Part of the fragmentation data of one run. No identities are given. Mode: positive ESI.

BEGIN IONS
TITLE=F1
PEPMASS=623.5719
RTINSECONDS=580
305.2949 2
306.2780 15
307.3104 24
308.2945 100
323.3051 41
324.2892 82
325.3213 30
341.3157 23
587.5501 8
605.5621 21
END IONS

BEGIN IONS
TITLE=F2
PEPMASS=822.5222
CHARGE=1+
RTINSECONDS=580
86.0969 38
92.1109 6
146.9815 100
184.0739 34
288.9218 6
307.8046 5
549.4899 40
571.4688 90
695.4619 52
754.5367 40
END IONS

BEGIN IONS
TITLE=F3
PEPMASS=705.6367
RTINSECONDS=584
86.0970 10
125.0001 5
184.0731 100
185.0762 12
705.6376 46
END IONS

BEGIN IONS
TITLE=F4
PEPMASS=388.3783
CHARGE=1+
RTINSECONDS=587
89.0604 100
92.1050 9
92.9017 4
116.9680 43
133.0859 59
152.9889 5
177.1123 14
195.0361 39
227.1326 4
371.2245 4
END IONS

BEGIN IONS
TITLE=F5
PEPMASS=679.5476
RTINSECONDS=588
100.1124 9
184.0733 38
323.2556 9
364.3542 3
379.2837 5
379.3695 4
381.3831 19
397.3785 14
661.6177 5
679.5492 100
END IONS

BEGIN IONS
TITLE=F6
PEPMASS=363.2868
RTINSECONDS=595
89.0604 7
90.9772 89
109.1015 2
149.0238 2
158.9639 36
226.9522 3
283.7723 2
314.6852 2
321.2403 8
363.2865 100
END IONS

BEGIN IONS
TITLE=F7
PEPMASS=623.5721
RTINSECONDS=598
305.2952 4
306.2796 15
307.3110 28
308.2945 100
323.3051 47
324.2892 74
325.3204 32
341.3163 26
587.5480 8
605.5594 16
END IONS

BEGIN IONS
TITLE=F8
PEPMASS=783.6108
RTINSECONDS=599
86.0971 11
124.9999 5
146.9812 6
184.0733 100
185.0764 14
365.3025 19
441.2972 36
600.5046 2
END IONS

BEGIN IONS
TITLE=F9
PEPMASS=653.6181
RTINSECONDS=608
112.9859 3
307.3106 30
308.2948 100
325.3213 33
335.3414 30
336.3256 100
353.3516 41
617.5958 28
END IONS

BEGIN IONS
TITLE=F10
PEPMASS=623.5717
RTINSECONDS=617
305.2930 3
306.2793 21
307.3109 34
308.2943 100
323.3054 53
324.2892 90
325.3206 29
341.3159 30
587.5500 8
605.5612 22
END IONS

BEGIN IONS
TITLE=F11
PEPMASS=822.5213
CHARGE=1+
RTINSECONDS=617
83.0861 5
86.0972 40
92.1053 6
146.9817 100
184.0737 27
549.4870 28
571.4685 91
643.2989 5
695.4623 59
754.5330 44
END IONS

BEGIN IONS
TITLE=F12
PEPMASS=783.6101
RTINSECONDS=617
86.0969 12
124.9998 7
146.9816 7
184.0732 100
185.0766 14
365.3023 11
441.2974 23
600.5047 3
END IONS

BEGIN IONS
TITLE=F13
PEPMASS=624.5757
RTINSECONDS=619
226.9503 20
307.3103 33
308.2916 100
309.2984 51
323.3060 23
324.2892 33
325.2899 52
325.3227 27
326.3233 23
606.5663 30
END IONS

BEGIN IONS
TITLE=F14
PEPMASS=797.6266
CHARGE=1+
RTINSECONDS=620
146.9820 11
175.7828 7
184.0732 24
365.3029 53
379.3200 8
441.2954 35
455.3127 100
476.0955 7
500.2571 7
520.1124 7
END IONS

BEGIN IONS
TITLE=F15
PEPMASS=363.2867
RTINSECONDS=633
89.0603 8
90.9771 94
133.0855 2
149.0232 3
158.9639 39
226.9499 2
315.2969 2
321.2382 4
331.8433 2
363.2859 100
END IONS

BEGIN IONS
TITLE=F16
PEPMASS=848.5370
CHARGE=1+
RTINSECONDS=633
86.0970 28
146.9815 100
184.0729 12
192.0947 7
384.4676 8
528.1672 8
575.5020 13
597.4822 91
721.4832 46
780.5461 46
END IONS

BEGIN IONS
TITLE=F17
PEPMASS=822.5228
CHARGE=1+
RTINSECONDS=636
81.0707 4
86.0970 32
92.1116 4
146.9816 100
184.0732 14
549.4882 38
571.4685 80
639.4924 5
695.4587 52
754.5363 45
END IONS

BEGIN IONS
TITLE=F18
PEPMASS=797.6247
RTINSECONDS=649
82.9561 4
86.0970 4
184.0730 17
198.9064 3
365.3015 49
455.3129 100
614.4825 5
END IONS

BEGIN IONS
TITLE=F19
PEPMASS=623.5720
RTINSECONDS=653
305.2949 7
306.2784 22
307.3107 32
308.2945 100
323.3049 55
324.2890 77
325.3214 28
341.3152 23
587.5496 8
605.5597 17
END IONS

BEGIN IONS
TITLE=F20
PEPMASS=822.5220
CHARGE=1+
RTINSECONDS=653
86.0971 29
146.9816 100
184.0737 23
198.0882 5
248.7425 5
549.4908 26
571.4678 97
639.4929 6
695.4610 62
754.5338 39
END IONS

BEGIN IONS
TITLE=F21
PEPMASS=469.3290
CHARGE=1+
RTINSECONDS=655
89.0602 10
90.9771 6
92.1112 4
128.9531 3
129.9870 11
184.0732 3
291.9287 3
338.6562 3
426.1518 3
469.3282 100
END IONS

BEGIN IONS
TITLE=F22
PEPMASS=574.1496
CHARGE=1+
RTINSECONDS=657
184.0340 54
185.0377 20
260.0648 46
262.0820 89
263.0849 41
264.0759 35
293.0452 70
294.0481 46
295.0410 100
448.1151 37
END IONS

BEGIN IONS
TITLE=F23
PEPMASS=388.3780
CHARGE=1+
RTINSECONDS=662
89.0603 100
92.1045 8
93.0561 4
105.0706 5
116.9682 53
133.0858 57
177.1117 7
195.0360 36
273.0086 4
371.2284 8
END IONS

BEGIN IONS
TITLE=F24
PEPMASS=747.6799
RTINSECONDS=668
86.0969 10
125.0003 4
184.0733 100
185.0762 10
198.0890 31
384.3252 19
385.3289 26
401.3509 10
402.3548 16
666.5999 3
END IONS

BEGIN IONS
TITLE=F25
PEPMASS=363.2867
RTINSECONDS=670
89.0605 8
90.9772 100
158.9639 35
164.9198 3
226.9511 8
321.2400 4
363.2867 96
END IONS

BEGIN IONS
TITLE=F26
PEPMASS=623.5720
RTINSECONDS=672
92.1049 5
306.2786 19
307.3096 31
308.2948 100
323.3051 65
324.2891 93
325.3209 37
341.3167 27
587.5477 11
605.5604 21
END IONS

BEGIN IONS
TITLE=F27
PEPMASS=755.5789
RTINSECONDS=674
86.0969 27
146.9817 100
147.9846 4
184.0732 25
365.3022 19
413.2666 39
550.4922 27
571.4715 6
572.4730 51
696.4611 10
END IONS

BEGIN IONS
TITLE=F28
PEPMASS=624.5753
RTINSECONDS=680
216.9225 43
226.9510 33
307.3103 29
308.2921 100
309.2978 79
323.3046 28
324.3120 30
325.2922 65
326.3257 31
606.5632 30
END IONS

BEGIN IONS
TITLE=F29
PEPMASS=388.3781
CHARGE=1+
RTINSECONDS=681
89.0603 100
116.9683 54
133.0858 61
134.9792 6
177.1122 9
184.1703 4
195.0355 49
318.2111 4
357.1878 4
381.7172 4
END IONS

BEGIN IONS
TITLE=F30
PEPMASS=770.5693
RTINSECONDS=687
86.0969 22
90.9772 7
139.0154 10
158.9639 17
162.9551 5
184.0731 71
198.0889 100
226.9512 45
362.9258 8
641.4120 5
END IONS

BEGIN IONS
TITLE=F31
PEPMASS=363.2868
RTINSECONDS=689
89.0601 7
90.9772 100
158.9641 39
226.9514 3
321.2392 7
324.6594 2
363.2867 99
END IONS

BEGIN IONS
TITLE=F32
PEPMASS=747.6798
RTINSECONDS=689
86.0971 12
105.0700 4
184.0733 100
185.0765 12
198.0888 37
199.0919 7
384.3259 22
385.3274 25
401.3504 11
402.3560 11
END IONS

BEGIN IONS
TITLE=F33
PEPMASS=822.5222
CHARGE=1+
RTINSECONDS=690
86.0970 31
95.0861 4
146.9817 100
184.0728 24
288.9209 6
439.4072 4
549.4902 26
571.4697 79
695.4615 54
754.5346 30
END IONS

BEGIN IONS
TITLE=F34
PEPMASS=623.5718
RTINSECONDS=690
306.2791 14
307.3101 32
308.2589 3
308.2945 100
323.3047 39
324.2892 70
325.3201 29
341.3160 20
587.5463 7
605.5645 18
END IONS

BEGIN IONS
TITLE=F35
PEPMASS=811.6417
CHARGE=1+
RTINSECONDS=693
86.0969 6
124.9996 5
184.0730 100
185.0771 12
279.8009 3
307.1570 3
330.0100 4
365.3029 24
375.7903 4
469.3292 73
END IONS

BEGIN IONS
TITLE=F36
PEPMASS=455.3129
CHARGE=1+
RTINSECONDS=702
88.0174 2
89.0601 5
92.1114 4
199.1689 4
257.1119 3
277.2364 3
340.1516 4
360.7661 3
414.2682 24
455.3124 100
END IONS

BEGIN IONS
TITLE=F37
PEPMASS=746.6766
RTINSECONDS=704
86.0970 18
124.9998 5
131.0856 5
139.0155 7
184.0732 100
198.0888 62
355.2981 5
384.3256 36
401.3526 20
665.5941 7
END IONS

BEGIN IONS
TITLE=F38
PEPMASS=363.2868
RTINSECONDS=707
80.9483 2
89.0603 4
90.9772 100
158.9640 42
318.6666 2
321.2398 7
363.2868 98
END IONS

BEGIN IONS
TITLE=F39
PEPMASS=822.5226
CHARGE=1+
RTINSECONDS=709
86.0970 27
95.0862 4
146.9817 100
184.0732 22
198.0884 6
288.9217 6
549.4858 29
571.4698 59
695.4613 45
754.5339 37
END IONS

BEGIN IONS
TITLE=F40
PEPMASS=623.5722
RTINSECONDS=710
306.2777 20
307.3103 35
308.2589 4
308.2946 100
323.3059 50
324.2892 89
325.3213 35
341.3151 24
587.5497 5
605.5607 23
END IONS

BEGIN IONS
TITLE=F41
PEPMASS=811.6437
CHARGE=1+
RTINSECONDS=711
86.0970 3
184.0731 90
185.0762 14
329.1715 4
337.3817 3
341.4056 3
365.3015 40
469.3283 100
734.8824 3
763.4203 3
END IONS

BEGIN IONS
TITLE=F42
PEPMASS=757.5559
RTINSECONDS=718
86.0971 12
124.9999 5
146.9815 9
184.0732 100
185.0765 14
574.4842 4
END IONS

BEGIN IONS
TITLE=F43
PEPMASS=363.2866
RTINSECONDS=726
89.0603 7
90.9772 94
92.1112 3
133.0857 2
158.9640 35
226.9515 3
321.2397 3
363.2866 100
END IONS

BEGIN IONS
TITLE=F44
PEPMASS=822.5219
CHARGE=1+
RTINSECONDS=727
86.0970 33
95.0865 8
146.9816 100
184.0730 23
198.0886 5
288.9225 5
549.4894 35
571.4689 78
695.4609 52
754.5317 43
END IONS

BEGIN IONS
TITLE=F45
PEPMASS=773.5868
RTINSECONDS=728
86.0971 20
149.9682 4
184.0732 100
185.0768 8
188.9008 4
198.0889 79
199.0917 18
213.1608 4
330.6662 5
467.3849 5
END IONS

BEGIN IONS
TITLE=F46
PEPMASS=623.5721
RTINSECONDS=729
305.2947 4
306.2784 16
307.3114 32
308.2941 100
323.3053 54
324.2892 80
325.3209 30
341.3165 23
587.5486 11
605.5612 21
END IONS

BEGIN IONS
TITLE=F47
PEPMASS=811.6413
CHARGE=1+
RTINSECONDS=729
86.0968 9
125.0000 4
184.0732 92
185.0759 15
219.9026 2
311.3818 2
329.1709 5
365.3026 45
469.3284 100
470.2117 2
END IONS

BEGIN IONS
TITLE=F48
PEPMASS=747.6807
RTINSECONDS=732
86.0970 15
139.0155 12
184.0731 100
185.0768 13
198.0888 86
199.0926 16
384.3249 18
385.3292 24
401.3519 8
402.3554 13
END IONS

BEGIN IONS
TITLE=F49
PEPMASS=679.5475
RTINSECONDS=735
86.0971 3
100.1127 3
184.0732 56
185.0760 10
379.2833 2
381.3837 9
397.3785 4
643.6099 3
661.6271 4
679.5516 100
END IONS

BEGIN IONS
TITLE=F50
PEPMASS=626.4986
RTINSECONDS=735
252.2685 2
264.2684 26
307.3105 31
308.2899 81
309.2979 100
325.3211 33
326.3245 40
572.5574 3
590.5694 33
END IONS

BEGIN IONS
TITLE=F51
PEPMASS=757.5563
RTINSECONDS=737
86.0971 11
125.0002 6
146.9818 8
184.0732 100
185.0769 12
574.4856 4
END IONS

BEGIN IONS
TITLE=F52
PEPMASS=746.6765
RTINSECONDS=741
86.0970 18
105.0701 5
131.0854 5
139.0152 13
184.0732 87
198.0887 100
355.2991 4
384.3252 29
401.3521 15
665.5912 4
END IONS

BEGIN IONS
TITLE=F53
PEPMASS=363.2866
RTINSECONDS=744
89.0601 4
90.9772 93
149.0233 3
158.9639 40
164.9194 2
226.9509 2
321.2401 7
363.2861 100
END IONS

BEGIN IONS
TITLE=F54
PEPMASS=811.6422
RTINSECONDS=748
86.0970 11
108.0899 3
124.0966 2
125.0002 5
147.0652 3
184.0732 100
185.0768 10
365.3027 42
469.3282 95
735.7865 3
END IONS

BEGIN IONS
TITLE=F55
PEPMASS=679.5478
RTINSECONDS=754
86.0968 2
100.1124 7
184.0732 71
185.0764 10
323.2552 4
379.2821 4
381.3832 6
397.3785 3
661.6239 2
679.5521 100
END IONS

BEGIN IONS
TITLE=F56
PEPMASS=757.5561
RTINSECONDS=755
86.0970 11
125.0002 4
146.9817 10
184.0732 100
185.0767 11
574.4855 4
END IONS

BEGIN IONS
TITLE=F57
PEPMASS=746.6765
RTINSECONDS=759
86.0970 14
105.0703 3
139.0153 11
184.0732 55
198.0888 100
199.0923 3
384.3257 19
401.3524 10
665.5939 3
END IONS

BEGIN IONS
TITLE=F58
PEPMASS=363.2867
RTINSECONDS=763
89.0603 8
90.9771 100
149.0223 3
158.9639 46
226.9512 4
321.2392 4
363.2864 95
END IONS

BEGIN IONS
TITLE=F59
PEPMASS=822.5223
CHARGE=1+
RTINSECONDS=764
81.0706 4
86.0970 36
146.9815 100
184.0733 12
198.0888 15
288.9216 4
549.4875 37
571.4686 84
695.4607 52
754.5333 44
END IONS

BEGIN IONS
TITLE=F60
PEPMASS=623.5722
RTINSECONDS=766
305.2943 4
306.2786 17
307.3107 28
308.2943 100
323.3053 41
324.2891 73
325.3205 26
341.3156 23
587.5494 10
605.5601 20
END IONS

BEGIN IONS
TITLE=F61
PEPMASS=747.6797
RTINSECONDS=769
86.0970 14
139.0152 12
184.0732 53
185.0770 6
198.0888 100
199.0921 19
384.3268 7
385.3281 12
401.3513 4
402.3561 7
END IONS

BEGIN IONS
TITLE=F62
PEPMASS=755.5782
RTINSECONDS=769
86.0970 28
146.9816 100
184.0732 37
185.0766 6
365.3032 13
413.2659 25
550.4895 28
571.4724 12
572.4723 53
696.4701 16
END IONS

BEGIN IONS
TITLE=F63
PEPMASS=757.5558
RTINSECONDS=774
86.0970 11
125.0002 5
146.9816 9
184.0733 100
185.0768 11
552.5051 3
574.4844 4
END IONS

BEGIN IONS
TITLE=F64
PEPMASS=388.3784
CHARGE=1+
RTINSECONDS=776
89.0603 100
116.9682 69
127.8970 5
133.0858 63
177.1119 21
195.0365 48
355.1459 5
END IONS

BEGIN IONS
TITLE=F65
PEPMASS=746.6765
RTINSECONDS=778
86.0971 15
139.0154 12
184.0733 36
198.0889 100
199.0924 7
200.0937 3
384.3261 9
401.3525 5
END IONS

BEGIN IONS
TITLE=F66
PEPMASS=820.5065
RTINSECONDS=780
86.0971 30
116.9679 7
139.0150 16
146.9818 37
184.0735 37
195.0362 7
198.0886 100
569.4539 31
693.4421 6
752.5122 13
END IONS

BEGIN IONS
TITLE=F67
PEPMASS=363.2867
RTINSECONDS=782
89.0602 10
90.9772 91
149.0232 4
158.9639 45
321.2403 7
363.2866 100
END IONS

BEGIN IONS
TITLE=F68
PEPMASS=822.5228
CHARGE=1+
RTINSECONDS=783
86.0971 34
95.0861 3
146.9816 100
184.0731 15
198.0886 23
439.2230 3
549.4873 29
571.4690 77
695.4609 52
754.5342 47
END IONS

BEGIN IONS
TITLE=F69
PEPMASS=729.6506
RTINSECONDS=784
86.0971 10
105.0704 4
124.9999 6
146.9820 7
184.0732 100
185.0770 10
384.3263 13
412.3573 14
429.3831 5
546.4578 6
END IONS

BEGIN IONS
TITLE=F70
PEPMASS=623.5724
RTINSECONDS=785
305.2939 4
306.2787 20
307.3102 42
308.2945 100
323.3050 47
324.2894 79
325.3208 40
341.3154 28
587.5524 5
605.5632 19
END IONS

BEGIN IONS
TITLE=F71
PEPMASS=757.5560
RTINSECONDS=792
86.0970 10
124.9999 5
146.9818 9
184.0732 100
185.0770 14
552.5059 3
574.4881 3
END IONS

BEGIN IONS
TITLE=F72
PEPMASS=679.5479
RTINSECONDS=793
86.0968 3
100.1125 6
184.0732 76
185.0770 11
364.3582 2
379.2847 2
381.3822 6
397.3788 5
661.6138 2
679.5526 100
END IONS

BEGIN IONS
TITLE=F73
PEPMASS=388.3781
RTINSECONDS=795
89.0603 100
116.9683 73
133.0857 63
177.1121 8
195.0362 61
203.7628 4
351.7383 4
371.2282 7
END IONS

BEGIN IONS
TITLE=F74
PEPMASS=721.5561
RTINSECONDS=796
86.0971 14
92.1053 5
118.9195 3
139.0152 11
184.0732 63
185.0763 11
198.0889 100
199.0918 17
365.2984 3
715.3008 3
END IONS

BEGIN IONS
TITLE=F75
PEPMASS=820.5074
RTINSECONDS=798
86.0969 26
139.0153 16
146.9817 32
184.0728 30
195.0361 13
198.0888 100
547.4722 10
569.4528 32
693.4407 14
752.5187 13
END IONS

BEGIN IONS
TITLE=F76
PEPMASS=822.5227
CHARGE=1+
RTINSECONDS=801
83.0864 4
86.0972 40
95.0866 5
146.9818 100
184.0725 13
198.0891 30
549.4863 34
571.4697 87
695.4625 48
754.5367 37
END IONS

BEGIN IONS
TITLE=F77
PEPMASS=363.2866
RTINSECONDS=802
89.0604 7
90.9772 100
149.0237 3
158.9640 41
226.9514 4
321.2400 7
363.2867 100
END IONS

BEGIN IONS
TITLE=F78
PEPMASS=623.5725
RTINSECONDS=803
305.2946 9
306.2786 22
307.3104 34
308.2944 100
323.3061 48
324.2898 75
325.3213 31
341.3156 22
587.5532 9
605.5586 19
END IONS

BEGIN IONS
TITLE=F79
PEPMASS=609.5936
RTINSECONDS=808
89.0604 3
133.0863 3
200.9528 17
307.3101 30
308.2943 95
309.3265 28
310.3102 100
325.3201 26
327.3371 24
591.5798 10
END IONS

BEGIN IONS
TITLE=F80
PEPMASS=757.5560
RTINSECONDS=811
86.0971 11
124.9997 6
146.9816 9
184.0732 100
185.0769 16
552.5086 2
574.4836 3
END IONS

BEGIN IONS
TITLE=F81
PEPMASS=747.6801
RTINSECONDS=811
86.0971 12
139.0152 12
184.0733 20
185.0768 3
198.0888 100
199.0922 18
384.3256 3
385.3291 5
END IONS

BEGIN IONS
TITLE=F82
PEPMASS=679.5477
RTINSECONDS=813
86.0970 8
100.1123 2
124.9998 6
184.0732 100
185.0768 16
381.3845 5
397.3804 3
679.5563 82
END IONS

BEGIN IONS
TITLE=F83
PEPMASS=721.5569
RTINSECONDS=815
86.0972 15
132.8289 2
139.0153 11
184.0731 61
185.0766 11
198.0888 100
199.0923 22
207.0033 2
347.3823 3
365.2990 3
END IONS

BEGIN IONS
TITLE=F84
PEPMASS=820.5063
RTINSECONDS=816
86.0970 24
139.0155 15
146.9815 29
184.0734 31
195.0355 7
198.0889 100
547.4724 9
569.4539 31
693.4488 18
752.5151 10
END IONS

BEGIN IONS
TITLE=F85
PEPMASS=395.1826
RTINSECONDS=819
177.1599 2
236.9226 2
276.2605 2
285.2829 2
341.3241 2
395.1824 100
END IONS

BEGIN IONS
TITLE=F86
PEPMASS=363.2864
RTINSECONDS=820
89.0601 7
90.9771 100
149.0232 2
158.9639 43
321.2411 7
363.2867 99
END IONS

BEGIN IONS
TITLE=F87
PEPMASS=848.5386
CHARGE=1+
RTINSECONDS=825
86.0970 42
139.0157 5
146.9816 100
184.0740 6
198.0886 14
404.8748 5
575.5032 22
597.4859 87
721.4728 47
780.5555 35
END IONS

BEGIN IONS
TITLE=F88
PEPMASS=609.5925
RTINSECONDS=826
89.0604 2
200.9521 11
307.3109 28
308.2943 89
309.2969 2
309.3263 24
310.3099 100
325.3206 29
327.3365 22
591.5798 9
END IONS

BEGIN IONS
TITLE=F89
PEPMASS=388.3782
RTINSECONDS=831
88.9973 3
89.0604 100
92.1113 7
116.9683 93
133.0859 68
134.9781 6
152.9898 4
177.1125 9
195.0362 68
221.9207 4
END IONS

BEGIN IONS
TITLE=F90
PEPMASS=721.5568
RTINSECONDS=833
86.0971 15
124.9999 2
139.0157 11
184.0732 64
185.0769 4
198.0887 100
199.0924 18
END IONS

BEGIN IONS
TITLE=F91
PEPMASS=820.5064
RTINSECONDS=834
86.0971 28
139.0156 13
146.9817 32
184.0733 25
195.0362 8
198.0888 100
547.4711 9
569.4525 29
693.4489 18
752.5140 8
END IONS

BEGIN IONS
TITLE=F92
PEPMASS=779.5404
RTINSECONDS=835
86.0969 17
124.9997 3
146.9820 11
184.0732 100
185.0764 15
596.4753 7
END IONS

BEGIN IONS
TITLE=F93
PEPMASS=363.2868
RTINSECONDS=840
89.0601 7
90.9772 100
158.9638 43
321.2406 3
363.2867 94
END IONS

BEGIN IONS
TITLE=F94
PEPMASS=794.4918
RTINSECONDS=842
83.0861 2
86.0971 24
139.0152 10
146.9814 20
184.0732 67
198.0888 100
238.0845 6
543.4342 11
667.4272 9
726.5007 6
END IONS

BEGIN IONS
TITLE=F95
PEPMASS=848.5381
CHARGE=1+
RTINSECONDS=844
81.0705 4
83.0864 4
86.0970 39
146.9817 100
184.0739 6
198.0885 24
575.5023 22
597.4844 95
721.4749 48
780.5465 34
END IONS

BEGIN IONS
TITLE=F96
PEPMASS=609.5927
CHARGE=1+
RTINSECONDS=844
200.9521 8
307.3099 29
308.2943 96
309.2981 4
309.3268 25
310.3101 100
325.3212 29
327.3361 26
591.5792 8
END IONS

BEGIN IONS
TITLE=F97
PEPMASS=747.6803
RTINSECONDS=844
86.0970 12
139.0154 12
184.0732 15
185.0768 2
198.0888 100
199.0924 18
385.3304 3
END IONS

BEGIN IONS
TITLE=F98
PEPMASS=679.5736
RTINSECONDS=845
86.0970 9
125.0001 4
184.0733 100
185.0769 15
679.5727 81
END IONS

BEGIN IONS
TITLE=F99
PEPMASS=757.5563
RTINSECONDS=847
86.0971 12
124.9999 5
146.9817 8
184.0732 100
185.0769 11
574.4846 3
END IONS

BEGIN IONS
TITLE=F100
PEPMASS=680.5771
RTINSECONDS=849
86.0972 4
100.1126 1
125.0002 2
184.0733 44
185.0767 10
186.0779 7
680.5753 100
END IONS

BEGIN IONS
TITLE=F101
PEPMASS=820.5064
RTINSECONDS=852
86.0972 27
139.0156 14
146.9816 45
184.0731 30
195.0353 11
198.0889 100
547.4741 12
569.4543 38
693.4443 27
752.5192 18
END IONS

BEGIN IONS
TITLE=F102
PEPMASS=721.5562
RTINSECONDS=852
86.0972 14
139.0152 13
184.0733 46
185.0773 8
198.0889 100
199.0921 17
END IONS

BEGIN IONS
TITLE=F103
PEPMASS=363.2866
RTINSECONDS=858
89.0602 11
90.9772 100
149.0229 2
158.9640 39
226.9510 2
242.7765 2
321.2404 2
363.2867 100
END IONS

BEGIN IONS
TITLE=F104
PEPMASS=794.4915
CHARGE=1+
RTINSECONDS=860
86.0970 39
95.0858 4
146.9816 85
184.0732 100
198.0888 54
238.0853 3
521.4551 33
543.4373 61
667.4291 43
726.5043 37
END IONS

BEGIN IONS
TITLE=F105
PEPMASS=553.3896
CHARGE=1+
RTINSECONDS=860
163.0749 4
313.1804 100
553.3904 22
END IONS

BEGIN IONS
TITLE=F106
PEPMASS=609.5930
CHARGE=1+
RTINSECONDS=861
200.9518 5
307.3107 30
308.2942 100
309.2966 5
309.3264 27
310.3099 100
325.3208 24
327.3364 30
591.5802 12
END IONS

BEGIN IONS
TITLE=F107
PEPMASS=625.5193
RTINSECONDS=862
307.3105 34
308.2946 100
325.3210 38
589.5662 16
END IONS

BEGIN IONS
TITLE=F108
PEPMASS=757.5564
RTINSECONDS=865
86.0970 12
124.9999 5
146.9817 7
184.0733 100
185.0768 13
207.9969 3
552.5035 2
574.4841 3
END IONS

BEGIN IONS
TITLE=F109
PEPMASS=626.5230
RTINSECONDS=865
307.3106 33
308.2901 84
309.2979 100
325.3211 36
326.3245 41
572.5618 2
590.5695 32
END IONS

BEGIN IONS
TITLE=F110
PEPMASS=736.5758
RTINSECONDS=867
86.0970 9
125.0001 6
184.0732 100
185.0767 30
186.0777 15
551.4947 11
END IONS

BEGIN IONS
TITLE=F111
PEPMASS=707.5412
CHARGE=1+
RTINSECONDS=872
86.0970 7
124.9999 5
184.0732 100
185.0768 16
END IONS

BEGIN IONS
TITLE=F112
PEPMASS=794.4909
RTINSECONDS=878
86.0971 23
124.9998 3
146.9815 34
184.0733 100
198.0887 22
238.0836 7
521.4569 11
543.4329 21
667.4240 15
726.5064 12
END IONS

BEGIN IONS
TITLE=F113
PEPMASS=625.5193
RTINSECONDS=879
307.3103 36
308.2943 100
325.3208 39
589.5657 17
END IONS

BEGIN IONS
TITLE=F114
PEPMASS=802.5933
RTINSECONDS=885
86.0970 24
124.9999 8
146.9816 32
184.0732 100
311.2560 2
597.4849 5
619.4688 55
743.4612 7
END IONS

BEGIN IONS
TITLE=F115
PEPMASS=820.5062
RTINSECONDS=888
86.0971 21
139.0154 13
146.9816 27
184.0732 12
195.0359 3
198.0888 100
547.4714 9
569.4536 27
693.4444 13
752.5186 10
END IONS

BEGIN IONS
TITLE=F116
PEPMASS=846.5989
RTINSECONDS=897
86.0970 16
92.1117 3
139.0154 15
146.9819 18
184.0733 7
198.0890 100
222.0131 7
595.4688 22
719.4620 10
778.5351 3
END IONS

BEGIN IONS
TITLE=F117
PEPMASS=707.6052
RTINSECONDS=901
86.0971 8
125.0000 5
184.0732 100
185.0767 16
707.6049 21
END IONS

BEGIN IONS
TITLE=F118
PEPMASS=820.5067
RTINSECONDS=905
86.0970 26
139.0153 13
146.9817 37
184.0732 17
195.0359 7
198.0889 100
547.4710 12
569.4543 37
693.4435 17
752.5193 16
END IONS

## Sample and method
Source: Homo sapiens
Mass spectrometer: Exactive (Thermo Scientific)
Extract: chloroform/methanol
Strain: HepG2
Treatment: palmitate
Material: hepatoma cells
Project: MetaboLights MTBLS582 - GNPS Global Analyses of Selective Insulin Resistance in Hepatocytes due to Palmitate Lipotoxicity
